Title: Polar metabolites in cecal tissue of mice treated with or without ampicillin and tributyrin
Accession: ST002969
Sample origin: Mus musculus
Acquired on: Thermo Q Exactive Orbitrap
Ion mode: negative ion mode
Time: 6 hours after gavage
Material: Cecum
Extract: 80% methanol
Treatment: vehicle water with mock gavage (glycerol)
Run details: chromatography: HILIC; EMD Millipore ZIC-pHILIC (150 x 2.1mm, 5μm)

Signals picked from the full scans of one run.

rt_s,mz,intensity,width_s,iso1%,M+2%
330,538.972,5.3e5,20,-,-
332,591.319,1.2e6,67,39,-
332,597.305,7.9e5,22,29,-
332,540.969,6.3e5,22,16,50
335,407.280,1.0e7,70,26,4
336,453.285,4.3e7,71,27,5
336,524.299,1.8e6,29,28,5
336,595.289,9.8e5,20,29,-
339,82.041,6.6e5,51,-,-
339,92.026,5.5e5,16,-,-
339,522.284,6.3e5,25,-,-
341,571.289,2.0e6,22,31,-
343,353.034,5.4e5,13,18,6
343,521.006,7.0e5,20,17,109
345,485.327,3.6e6,22,34,6
348,514.284,6.6e6,24,30,4
348,565.284,7.0e5,31,35,-
350,471.312,9.4e5,24,28,-
352,131.071,9.0e5,22,7,-
357,61.988,1.2e6,169,-,-
359,111.020,4.5e7,16,4,-
359,88.040,6.5e5,14,-,-
361,87.045,6.7e7,14,5,-
362,91.055,2.0e6,23,7,-
362,135.045,8.2e5,22,-,-
379,815.568,5.3e6,63,50,15
380,121.030,1.4e6,23,6,-
381,567.300,9.6e5,27,35,7
388,112.052,6.0e5,84,-,-
389,210.008,5.3e6,24,6,-
392,473.145,8.6e5,20,27,5
397,88.040,6.9e5,107,-,-
415,133.992,1.2e6,25,4,5
419,106.041,6.5e6,28,6,1
419,107.036,1.3e6,28,3,-
419,132.057,5.4e5,28,9,-
419,82.041,5.4e5,13,-,-
419,145.052,5.3e5,23,-,-
419,110.036,5.0e5,28,-,-
423,85.030,8.1e5,169,-,-
432,180.034,7.4e5,19,7,5
434,212.002,2.3e6,22,-,-
435,499.307,5.5e5,49,33,-
436,541.172,4.3e6,20,23,4
436,540.176,1.0e6,20,-,-
438,134.047,2.9e7,19,5,-
438,312.095,1.8e7,19,11,2
438,266.089,3.3e6,19,11,1
438,135.044,5.3e5,19,7,-
438,533.187,4.8e6,15,24,4
438,543.242,5.6e5,15,25,5
442,107.036,8.0e5,9,-,-
447,137.036,1.3e6,23,6,-
447,112.052,1.0e6,38,4,-
447,469.101,1.5e6,70,17,5
449,117.056,5.2e5,32,-,-
461,220.101,7.4e5,15,9,5
468,82.954,5.7e5,10,-,-
472,110.976,7.8e5,29,-,-
474,103.040,1.1e6,27,6,-
476,73.029,3.4e6,29,4,1
478,107.036,1.3e6,13,-,-
480,82.954,1.1e6,13,-,-
482,75.009,1.1e6,23,3,-
484,243.062,1.5e7,17,10,1
484,111.020,1.5e7,19,4,-
484,289.068,3.3e6,15,11,-
484,495.118,3.1e6,17,21,4
484,487.132,2.5e6,13,20,11
484,494.122,7.7e5,17,-,-
486,487.237,1.6e6,21,27,3
487,191.020,3.0e6,139,-,-
494,443.075,7.9e5,31,17,3
497,87.009,8.6e5,27,4,-
503,135.031,1.7e7,17,6,-
507,239.077,5.2e5,17,13,-
508,61.988,7.5e5,10,-,-
514,283.082,7.3e5,19,16,-
518,485.222,6.9e5,19,26,2
518,447.094,6.5e5,17,23,5
528,71.014,9.0e5,42,4,-
543,129.019,3.3e6,177,-,-
549,164.072,3.7e6,15,9,-
549,117.019,8.7e5,27,-,-
553,59.014,9.8e5,44,2,13
558,218.103,2.0e6,21,10,-
560,166.018,2.9e6,23,5,5
560,88.041,6.2e5,111,-,-
564,130.087,5.7e6,17,6,-
570,236.005,4.9e5,46,-,-
575,103.040,5.4e6,28,4,2
575,107.036,1.0e6,17,6,-
577,267.073,1.4e7,15,11,1
577,135.031,1.4e6,17,6,-
578,535.155,1.4e6,15,23,5
587,61.988,3.0e7,42,-,-
590,254.015,1.4e6,44,8,3
591,487.237,4.4e6,21,26,3
600,107.036,1.2e6,10,-,-
600,83.025,9.0e5,17,-,-
600,109.041,6.4e5,17,-,-
604,462.192,1.0e6,40,22,3
608,72.996,5.4e5,25,-,-
611,91.004,1.1e6,11,-,-
611,89.052,6.1e5,15,-,-
615,89.025,2.6e8,27,3,1
615,187.042,8.9e6,25,6,-
615,186.046,2.1e6,23,-,-
615,71.014,5.1e5,36,-,-
623,269.067,1.4e6,17,-,-
629,243.062,6.9e5,17,10,-
631,106.041,3.0e6,23,4,-
631,199.038,1.6e6,17,6,2
631,107.036,8.6e5,17,-,-
632,148.044,1.4e6,17,-,-
632,203.083,1.2e6,17,12,-
642,151.026,1.7e7,23,5,-
663,151.061,8.9e5,19,-,-
667,194.103,3.4e6,11,7,1
667,116.072,2.8e6,13,5,-
667,152.002,2.7e6,25,4,1
667,114.056,2.5e6,11,5,-
673,128.010,4.4e6,56,3,-
679,282.084,6.6e5,15,11,-
686,103.040,1.3e6,21,5,1
692,128.035,1.4e7,15,6,1
696,206.103,9.3e5,15,9,-
696,155.010,6.4e5,17,7,-
696,146.082,5.8e5,15,6,-
705,134.047,5.7e5,264,-,-
707,158.979,1.4e6,25,3,15
707,146.046,1.2e6,15,5,-
707,174.956,4.9e5,23,-,-
711,61.988,1.8e6,87,-,-
711,157.037,1.6e6,25,-,-
715,189.040,3.0e6,14,7,1
717,124.991,5.3e6,12,2,4
727,75.009,6.4e5,66,-,-
729,180.067,7.1e5,16,-,-
742,112.986,1.1e6,97,2,-
760,152.996,1.6e6,14,4,1
760,241.108,1.2e6,14,13,-
766,187.098,7.9e5,15,10,-
771,163.061,7.2e5,13,6,-
775,105.019,1.2e6,17,4,-
779,559.204,9.6e5,15,21,5
781,302.101,1.4e7,17,10,2
782,242.080,4.5e6,17,7,2
782,106.041,9.5e5,13,-,-
786,387.165,1.0e6,15,12,-
788,179.056,1.4e6,41,7,-
790,88.041,4.3e7,19,3,-
790,130.062,1.6e7,17,5,-
792,112.052,6.4e5,36,-,-
794,139.985,1.2e6,19,-,-
803,101.025,6.2e5,87,-,-
805,103.004,1.2e7,17,3,1
805,118.051,8.1e6,15,4,-
805,138.020,5.9e5,23,-,-
807,163.025,2.3e7,17,5,1
807,59.014,1.0e6,19,-,-
813,307.048,4.9e5,17,9,9
815,80.917,1.6e6,21,-,-
815,78.919,1.5e6,17,-,-
816,245.043,1.3e6,17,8,2
816,154.062,1.0e6,29,6,-
818,279.053,4.0e6,15,9,2
818,278.056,8.8e5,15,-,-
820,135.030,4.4e7,21,4,1
820,75.009,1.1e6,25,-,-
822,117.019,6.3e5,17,-,-
822,303.058,5.6e5,13,11,-
822,128.010,5.6e5,8,-,-
828,167.021,2.4e7,11,6,1
828,335.050,1.4e6,11,10,-
828,165.040,5.3e5,15,4,-
830,96.970,8.6e6,23,-,-
830,98.967,3.3e6,23,1,-
830,179.056,1.1e6,15,7,-
830,128.010,6.1e5,8,-,-
832,226.996,6.3e6,15,7,34
832,129.019,2.7e6,17,7,-
832,147.030,1.6e6,17,5,-
832,85.030,5.8e5,15,-,-
832,80.975,5.2e5,21,-,-
832,226.012,5.1e5,15,-,-
832,111.009,5.1e5,11,-,-
832,466.124,5.3e5,11,15,3
834,191.020,2.8e6,21,6,1
834,173.009,2.6e6,17,8,1
834,292.036,1.3e6,11,6,-
834,106.041,1.1e6,8,-,-
834,99.009,9.2e5,19,-,-
834,208.986,8.1e5,19,8,35
834,71.014,6.1e5,19,-,-
835,145.014,5.1e6,13,5,-
835,128.010,5.7e5,9,-,-
837,165.019,9.4e5,50,10,-
837,308.099,7.6e5,13,14,-
837,197.808,6.0e5,25,-,-
